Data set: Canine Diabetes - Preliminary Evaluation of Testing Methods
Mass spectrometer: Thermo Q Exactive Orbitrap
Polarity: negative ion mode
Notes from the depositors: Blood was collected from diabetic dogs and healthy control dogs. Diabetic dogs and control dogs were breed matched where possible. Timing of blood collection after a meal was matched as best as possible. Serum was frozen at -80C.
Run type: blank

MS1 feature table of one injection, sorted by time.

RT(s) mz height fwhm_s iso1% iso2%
4 171.9567 2.8e4 1 - -
4 237.9113 2.4e4 1 - -
4 124.0278 1.5e5 1 - -
4 99.0197 1.5e5 6 - -
4 98.0245 1.5e5 1 - -
4 155.9915 1.3e5 1 - -
4 157.0255 1.1e5 1 - -
4 102.0195 1.0e5 15 - -
4 139.0150 9.3e4 1 - -
4 86.0243 8.1e4 3 - -
4 96.0088 7.8e4 1 - -
4 129.0306 7.8e4 1 - -
4 97.0404 6.4e4 3 - -
4 126.0198 5.5e4 1 - -
4 191.9236 2.6e4 1 - -
5 171.9106 8.3e4 2 - -
5 229.9158 8.0e4 6 - -
5 227.9004 6.5e4 6 - -
5 424.9201 5.5e4 27 - -
5 216.9393 5.0e4 2 - -
5 254.8844 4.7e4 28 - -
5 72.0085 4.1e4 4 - -
5 234.9023 3.2e4 2 - -
5 217.9619 3.1e4 3 - -
5 186.9175 3.1e4 1 - -
5 290.9340 2.7e4 1 - -
5 344.8798 8.2e4 28 - -
5 261.9517 2.7e4 3 - -
5 185.9131 1.2e5 2 - -
5 91.9985 2.7e4 3 - -
5 103.9987 2.5e4 4 - -
6 180.8810 5.6e4 16 - -
6 305.9417 3.2e4 4 - -
6 178.9489 5.3e4 29 - -
6 88.8992 5.1e4 4 - -
6 74.9613 2.7e4 2 - -
6 78.9585 2.7e4 5 - -
6 115.9908 5.2e4 7 - -
6 124.0040 4.7e4 11 - -
6 154.8985 4.6e4 10 - -
6 101.0243 7.8e4 26 - -
6 148.9439 6.9e4 28 - -
6 100.9879 6.0e4 3 - -
6 89.0750 5.6e4 2 - -
6 156.8952 4.9e4 13 - -
7 197.0222 3.4e4 5 - -
7 105.0190 4.3e4 9 - -
7 88.9012 3.0e4 2 - -
7 166.8332 2.4e4 3 - -
7 166.9243 1.2e5 28 - -
7 136.9323 6.6e4 27 - -
7 208.0542 3.5e4 5 - -
7 137.9808 3.9e4 15 - -
7 182.9877 3.6e4 7 - -
7 140.0353 2.5e4 5 - -
8 197.8079 1.4e5 13 - -
8 199.8050 8.1e4 8 - -
8 158.8467 4.0e4 10 - -
8 207.8367 3.9e4 12 - -
8 93.0283 2.7e4 8 - -
8 154.9282 2.6e4 8 - -
9 229.9916 2.7e4 10 - -
9 101.0072 4.5e4 28 - -
9 142.0143 3.2e4 6 - -
9 186.0020 4.2e4 16 - -
9 201.0150 3.8e4 10 - -
9 149.0090 5.2e4 19 - -
9 290.8611 3.1e4 2 - -
10 189.9992 4.6e4 28 - -
10 74.0241 2.6e4 15 - -
10 138.0309 1.4e5 13 - -
10 231.9553 4.9e4 17 - -
11 100.9879 8.9e4 4 - -
11 132.9699 3.8e4 14 - -
11 155.9439 3.6e4 14 - -
12 100.9879 7.5e4 1 - -
12 97.0039 5.5e4 18 - -
12 211.9811 5.2e4 13 - -
12 113.0242 5.4e4 27 - -
12 99.0084 4.5e4 33 - -
12 127.9991 4.2e4 19 - -
12 210.9141 2.5e4 9 - -
12 101.9751 4.1e4 19 - -
14 226.9277 2.9e4 14 - -
14 153.9468 5.4e4 17 - -
14 118.9656 3.7e4 23 - -
15 115.0401 3.5e4 29 - -
15 89.0093 1.6e5 8 - -
16 100.9879 8.1e4 2 - -
17 89.0754 6.2e4 3 - -
17 100.9879 7.8e4 1 - -
18 92.0066 1.5e5 17 - -
19 88.9009 4.2e4 5 - -
19 231.8946 4.0e4 25 - -
20 100.9879 9.6e4 1 - -
20 259.8160 3.1e4 4 - -
20 208.9468 4.2e4 28 - -
21 255.8220 9.4e4 25 - -
21 257.8191 7.8e4 25 - -
22 196.9205 8.2e4 33 - -
22 118.9873 5.1e4 31 - -
23 191.9310 2.7e4 6 - -
23 144.9917 2.5e4 4 - -
24 434.8698 2.4e4 4 - -
24 92.0066 1.5e5 14 - -
24 196.9410 3.1e4 6 - -
25 89.0750 9.4e4 2 - -
25 286.9334 3.7e4 27 - -
25 186.9648 1.5e5 32 - -
25 92.0250 1.1e5 4 - -
25 88.8995 8.1e4 1 - -
25 92.9743 6.2e4 127 - -
25 244.9285 2.8e4 4 - -
26 88.9665 1.3e5 1 - -
26 308.9305 2.6e4 3 - -
27 260.8975 3.0e4 6 - -
27 180.9990 2.5e4 9 - -
28 100.9879 9.8e4 4 - -
28 89.0749 9.7e4 1 - -
28 88.8994 8.2e4 2 - -
28 134.9939 1.5e5 32 - -
28 133.0143 1.3e5 29 - -
28 230.9756 2.5e4 12 - -
29 117.9863 1.5e5 32 - -
29 89.0764 5.1e4 3 - -
29 352.9309 3.0e4 19 - -
29 120.0019 2.7e4 6 - -
29 340.9370 2.5e4 5 - -
30 176.9360 6.7e4 33 - -
30 202.9692 5.1e4 27 - -
30 246.9704 3.8e4 18 - -
30 323.9003 2.7e4 4 - -
30 530.8799 3.1e4 7 - -
32 93.0075 7.1e4 35 - -
32 100.9879 9.9e4 6 - -
32 132.9950 7.4e4 22 - -
32 278.9799 5.5e4 4 - -
32 203.9829 3.3e4 10 - -
32 242.9057 2.6e4 6 - -
32 204.9795 1.2e5 14 - -
32 212.9675 2.7e4 2 - -
32 289.8602 2.5e4 1 - -
32 300.9146 2.5e4 1 - -
33 250.9075 2.5e4 3 - -
33 125.8732 1.2e5 3 - -
33 376.8886 9.9e4 3 - -
33 426.8958 8.5e4 3 - -
33 184.9437 5.5e4 2 - -
33 210.9229 5.0e4 3 - -
33 272.9445 4.7e4 3 - -
33 246.9261 3.6e4 3 - -
33 213.8529 3.3e4 2 - -
33 166.8331 3.3e4 2 - -
33 114.9844 2.9e4 2 - -
33 144.9775 2.9e4 6 - -
33 348.9279 2.8e4 2 - -
33 258.9305 2.4e4 2 - -
33 280.9409 1.4e5 3 - -
33 190.9414 1.4e5 2 - -
33 134.9880 1.2e5 2 - -
33 209.8337 1.1e5 3 - -
33 222.9845 1.1e5 2 - -
33 496.8857 1.0e5 2 - -
33 194.9896 1.0e5 2 - -
33 332.8996 9.2e4 3 - -
33 420.8788 7.9e4 3 - -
33 225.0015 7.1e4 2 - -
33 127.8702 6.9e4 3 - -
33 212.9384 6.7e4 2 - -
33 163.8470 5.9e4 3 - -
33 161.8498 5.8e4 2 - -
33 106.9928 5.5e4 2 - -
33 518.8671 4.6e4 2 - -
33 306.9428 4.5e4 1 - -
33 224.9804 3.7e4 2 - -
33 406.8894 3.6e4 2 - -
33 362.9346 3.0e4 2 - -
33 217.8656 2.9e4 3 - -
33 221.9883 2.5e4 2 - -
33 264.9360 1.5e5 2 - -
33 166.9333 1.5e5 2 - -
33 308.9253 1.5e5 2 - -
33 232.9744 1.4e5 21 - -
33 170.9466 1.2e5 2 - -
33 252.9963 1.0e5 2 - -
33 294.9466 1.0e5 2 - -
33 236.9417 8.9e4 2 - -
33 140.9542 8.6e4 2 - -
33 213.9572 7.4e4 2 - -
33 216.9543 6.8e4 2 - -
33 334.9396 6.8e4 2 - -
33 292.9311 6.0e4 2 - -
33 290.9155 5.7e4 2 - -
33 196.9854 4.8e4 2 - -
33 338.9163 4.8e4 2 - -
33 312.8951 4.1e4 14 - -
33 229.9618 4.0e4 3 - -
33 296.9477 3.9e4 3 - -
33 142.9508 3.9e4 2 - -
33 342.9129 3.6e4 2 - -
